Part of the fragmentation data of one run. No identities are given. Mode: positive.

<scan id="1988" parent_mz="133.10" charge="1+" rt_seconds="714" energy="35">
<mz>87.00 88.06</mz>
<I>100 3</I>
</scan>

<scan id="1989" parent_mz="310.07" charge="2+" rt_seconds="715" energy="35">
<mz>131.05 245.02 272.07 278.13 301.12 358.36 359.08 360.10 385.01 413.05 488.31 489.10 490.21 543.00</mz>
<I>94 35 39 57 96 22 100 9 9 14 17 58 8 20</I>
</scan>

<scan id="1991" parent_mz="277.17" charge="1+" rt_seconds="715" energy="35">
<mz>101.11 115.08 168.95 186.99 259.10</mz>
<I>100 29 5 10 10</I>
</scan>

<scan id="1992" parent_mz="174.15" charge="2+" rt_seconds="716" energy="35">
<mz>144.11 156.15 165.07 165.75 257.15 275.28</mz>
<I>15 3 100 5 10 11</I>
</scan>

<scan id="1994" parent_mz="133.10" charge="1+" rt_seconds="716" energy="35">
<mz>86.09 87.07</mz>
<I>3 100</I>
</scan>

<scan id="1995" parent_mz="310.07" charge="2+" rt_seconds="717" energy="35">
<mz>131.07 245.08 272.04 278.04 301.12 358.12 359.13 360.13 385.05 413.12 488.00 489.09 490.14 543.27</mz>
<I>96 36 29 49 96 15 100 8 9 18 11 70 7 10</I>
</scan>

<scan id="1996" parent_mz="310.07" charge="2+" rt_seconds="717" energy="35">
<mz>131.05 245.16 272.11 272.72 278.07 278.71 301.19 359.12 360.17 385.13 413.18 489.14 490.10 543.17</mz>
<I>100 32 29 6 43 11 94 95 14 7 11 71 15 15</I>
</scan>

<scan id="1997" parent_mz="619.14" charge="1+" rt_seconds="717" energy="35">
<mz>359.05 471.21 489.05 543.04 601.16</mz>
<I>54 4 100 4 17</I>
</scan>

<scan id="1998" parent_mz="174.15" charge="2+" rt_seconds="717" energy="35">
<mz>144.06 165.08 165.69 257.18 275.27</mz>
<I>15 100 5 11 11</I>
</scan>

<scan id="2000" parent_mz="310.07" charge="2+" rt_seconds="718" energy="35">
<mz>131.03 245.02 272.05 278.24 300.54 301.19 358.08 359.07 360.12 413.08 488.25 489.09 490.15 543.10</mz>
<I>98 34 32 50 12 82 15 100 17 14 11 54 12 18</I>
</scan>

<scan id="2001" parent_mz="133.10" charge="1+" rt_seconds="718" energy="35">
<mz>87.07</mz>
<I>100</I>
</scan>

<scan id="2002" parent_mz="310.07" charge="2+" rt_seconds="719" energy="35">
<mz>131.05 132.12 245.19 272.20 278.16 301.18 359.10 360.14 384.97 413.11 489.13 490.09 543.17 544.18</mz>
<I>86 5 35 34 48 87 100 11 6 13 72 14 14 4</I>
</scan>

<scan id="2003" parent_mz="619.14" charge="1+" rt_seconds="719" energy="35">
<mz>359.10 471.07 489.11 601.14</mz>
<I>54 3 100 17</I>
</scan>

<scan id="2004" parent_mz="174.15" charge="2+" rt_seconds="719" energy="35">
<mz>144.16 165.12 257.17 275.21</mz>
<I>10 100 8 8</I>
</scan>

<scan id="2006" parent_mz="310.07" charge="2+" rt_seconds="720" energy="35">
<mz>131.05 245.04 272.05 278.15 301.09 301.87 357.99 359.06 360.13 413.13 488.08 489.12 490.13 543.03</mz>
<I>100 33 31 54 86 24 14 94 15 13 11 56 9 17</I>
</scan>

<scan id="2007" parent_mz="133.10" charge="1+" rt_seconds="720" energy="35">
<mz>87.19</mz>
<I>100</I>
</scan>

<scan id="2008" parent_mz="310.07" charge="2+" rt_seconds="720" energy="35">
<mz>131.03 132.15 245.17 272.09 278.17 301.08 301.70 359.13 360.13 384.96 413.10 489.12 490.05 543.20</mz>
<I>96 6 33 28 45 72 18 100 11 7 13 71 13 14</I>
</scan>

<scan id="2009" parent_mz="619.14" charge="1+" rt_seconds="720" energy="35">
<mz>359.07 471.14 489.05 601.08</mz>
<I>56 3 100 20</I>
</scan>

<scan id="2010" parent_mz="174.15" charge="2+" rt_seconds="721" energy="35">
<mz>144.13 165.11 257.19 275.26</mz>
<I>13 100 9 9</I>
</scan>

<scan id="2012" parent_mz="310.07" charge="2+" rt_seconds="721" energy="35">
<mz>131.01 245.02 245.95 272.18 278.22 301.17 302.23 358.20 359.18 361.22 413.19 488.28 489.14 543.22</mz>
<I>100 26 9 35 40 98 9 16 91 10 11 10 51 12</I>
</scan>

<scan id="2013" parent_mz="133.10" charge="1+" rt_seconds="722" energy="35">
<mz>87.04</mz>
<I>100</I>
</scan>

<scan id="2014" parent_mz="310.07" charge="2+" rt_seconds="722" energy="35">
<mz>131.07 132.10 245.19 272.20 278.24 301.11 301.81 359.08 360.12 385.01 413.10 489.11 490.14 543.09</mz>
<I>86 5 37 36 45 70 18 100 12 7 14 65 11 17</I>
</scan>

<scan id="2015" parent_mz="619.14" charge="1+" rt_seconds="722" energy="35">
<mz>359.05 412.96 471.11 489.03 601.20</mz>
<I>57 3 4 100 18</I>
</scan>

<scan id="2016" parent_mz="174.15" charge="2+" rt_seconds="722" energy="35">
<mz>144.10 165.08 165.68 257.03 275.37</mz>
<I>14 100 7 12 11</I>
</scan>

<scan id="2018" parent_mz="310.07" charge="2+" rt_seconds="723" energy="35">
<mz>131.04 245.10 271.97 278.02 300.51 301.26 358.07 359.06 360.15 413.10 488.41 489.09 490.13 543.15</mz>
<I>100 36 35 49 19 85 16 94 13 13 16 50 13 14</I>
</scan>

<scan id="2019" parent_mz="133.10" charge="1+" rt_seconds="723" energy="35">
<mz>87.19</mz>
<I>100</I>
</scan>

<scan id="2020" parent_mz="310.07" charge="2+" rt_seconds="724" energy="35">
<mz>131.00 132.12 245.18 272.23 278.18 301.21 359.09 360.13 385.17 413.15 489.11 490.11 491.18 543.15</mz>
<I>100 6 35 40 51 91 97 16 5 12 72 12 7 17</I>
</scan>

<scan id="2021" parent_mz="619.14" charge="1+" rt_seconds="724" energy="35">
<mz>359.04 413.19 471.07 489.04 543.15 601.17</mz>
<I>56 4 4 100 3 16</I>
</scan>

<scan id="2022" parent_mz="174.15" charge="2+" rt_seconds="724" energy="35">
<mz>144.07 165.09 165.76 257.16 275.28</mz>
<I>15 100 5 9 10</I>
</scan>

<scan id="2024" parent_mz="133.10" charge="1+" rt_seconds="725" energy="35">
<mz>87.02 88.13</mz>
<I>100 3</I>
</scan>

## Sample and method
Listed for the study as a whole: Physcomitrium patens, blank sample
Mass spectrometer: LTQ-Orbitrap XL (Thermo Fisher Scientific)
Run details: treatment: 15N treatment; strain: Gransden; organism: Physcomitrium patens; tissue: gametophore
Study: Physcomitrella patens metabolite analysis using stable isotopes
